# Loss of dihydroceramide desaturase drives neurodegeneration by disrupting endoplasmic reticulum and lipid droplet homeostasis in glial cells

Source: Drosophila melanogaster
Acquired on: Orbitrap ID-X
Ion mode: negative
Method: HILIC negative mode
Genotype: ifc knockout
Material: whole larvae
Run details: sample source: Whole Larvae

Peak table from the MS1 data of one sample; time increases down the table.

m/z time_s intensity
83.025 300 6.6e4
181.065 300 2.8e4
91.030 301 6.7e4
245.078 301 3.9e4
114.936 301 3.8e4
164.072 301 2.5e4
177.041 301 1.7e4
360.129 301 1.3e4
463.159 301 1.9e4
128.035 302 1.8e5
202.049 302 1.7e5
112.052 302 6.8e4
180.061 302 1.7e5
116.072 302 1.5e5
91.030 302 7.1e4
99.020 302 6.6e4
180.059 302 3.8e4
180.063 303 2.0e5
178.051 303 1.7e5
88.040 303 1.1e5
202.072 303 3.5e4
136.077 303 2.8e4
174.077 303 2.0e4
323.098 303 1.8e4
151.040 303 1.6e4
401.157 303 1.4e4
338.110 303 1.4e4
216.043 303 1.4e4
243.099 303 1.3e4
361.140 303 1.5e5
91.022 303 1.2e5
76.970 303 9.0e4
162.056 303 8.2e4
141.021 303 5.1e4
74.025 303 4.1e4
391.154 303 3.3e4
157.052 303 2.6e4
189.077 303 2.2e4
172.063 303 1.9e4
214.072 303 1.9e4
183.074 303 1.8e4
120.054 304 4.5e4
130.041 304 1.9e4
199.170 304 1.6e4
107.050 304 4.3e4
173.488 304 3.7e4
206.046 304 2.4e4
522.185 304 1.8e4
181.064 304 1.0e5
223.073 304 4.8e4
94.038 304 1.5e4
74.991 304 1.4e4
135.945 305 1.1e5
148.040 305 2.6e4
341.171 305 2.0e5
522.247 305 1.3e5
383.122 305 1.2e5
362.145 305 1.1e5
134.061 305 5.4e4
360.130 305 2.5e4
196.055 305 2.2e4
354.032 305 1.3e4
91.030 306 6.3e4
112.052 306 6.3e4
103.040 306 4.2e4
187.109 306 4.2e4
173.489 306 3.2e4
222.098 306 3.0e4
208.062 306 1.2e4
180.062 306 1.5e5
346.055 306 2.2e4
96.970 306 1.6e4
180.063 308 1.9e5
161.046 308 1.9e5
76.970 308 8.0e4
146.082 308 1.2e5
88.040 308 9.9e4
112.986 308 2.8e4
241.012 308 1.5e4
132.067 308 1.4e4
273.038 308 1.2e4
391.155 308 1.7e4
141.021 309 4.6e4
116.025 309 2.9e4
130.041 309 1.6e4
161.046 309 1.8e5
115.059 309 3.9e4
138.031 309 1.9e4
137.024 310 8.9e4
116.929 310 1.8e4
88.041 311 1.0e5
112.052 311 6.7e4
181.064 311 2.9e4
94.982 311 1.5e4
181.067 311 1.3e4
119.050 311 1.4e5
203.067 311 1.3e4
299.077 312 1.6e4
285.046 312 1.6e4
371.136 312 5.6e4
141.021 312 4.6e4
217.119 312 3.0e4
157.052 312 2.4e4
204.034 312 2.0e4
163.061 312 2.0e4
320.092 312 1.9e4
296.942 312 1.9e4
130.041 312 1.8e4
293.099 312 1.5e4
225.017 312 1.4e4
370.139 312 1.3e4
90.010 313 4.1e4
182.075 313 3.9e4
159.030 313 3.4e4
98.025 313 3.3e4
135.945 313 8.8e4
302.136 313 2.3e4
112.052 314 6.6e4
102.056 314 3.2e4
122.878 314 1.9e4
100.986 314 1.2e4
88.041 315 9.6e4
101.025 315 6.9e4
91.022 315 1.1e5
130.041 315 1.8e4
350.048 316 1.3e5
91.030 316 6.5e4
83.025 316 6.2e4
103.040 316 3.2e4
166.054 316 7.7e4
99.020 316 7.2e4
141.021 316 4.9e4
352.064 316 3.5e4
92.025 316 2.8e4
253.093 316 1.5e4
288.120 316 1.2e4
97.041 317 6.3e4
119.035 318 4.0e4
157.052 318 2.3e4
141.031 318 1.8e4
368.124 318 2.0e4
159.031 318 1.7e4
154.947 318 1.2e4
172.958 318 1.2e4
369.120 319 9.4e4
175.025 319 4.1e4
167.021 319 3.2e4
116.929 319 2.3e4
85.030 319 2.0e4
397.115 319 1.6e4
141.021 320 5.8e4
178.051 321 1.1e5
131.035 321 1.1e5
366.108 321 1.3e5
360.129 321 9.3e4
239.077 321 6.9e4
309.109 321 6.0e4
91.030 321 5.9e4
166.054 321 5.7e4
96.977 321 2.6e4
283.030 321 2.2e4
83.014 321 1.3e4
211.001 321 1.2e4
369.109 321 1.2e4
126.003 322 1.3e5
116.072 322 7.9e4
91.022 323 9.9e4
99.020 323 6.6e4
103.040 323 2.6e4
76.970 324 7.2e4
79.957 324 2.6e4
83.014 324 1.6e4
87.009 325 1.1e5
147.030 325 7.0e4
125.024 325 4.9e4
168.043 325 4.0e4
175.025 325 3.1e4
167.021 325 1.8e4
131.035 326 1.7e5
85.030 326 5.2e4
83.014 326 1.8e4
87.009 326 1.1e5
547.170 326 6.2e4
304.071 326 5.9e4
114.936 326 3.8e4
249.022 326 2.9e4
141.017 326 2.0e4
348.106 326 1.8e4
153.017 326 1.6e4
546.173 326 1.5e4
271.004 326 1.5e4
141.021 327 4.6e4
74.025 327 4.4e4
79.957 327 2.3e4
125.007 327 2.1e4
159.031 327 1.5e4
257.115 327 1.2e4
83.014 328 1.7e4
131.035 329 1.7e5
149.045 329 4.0e4
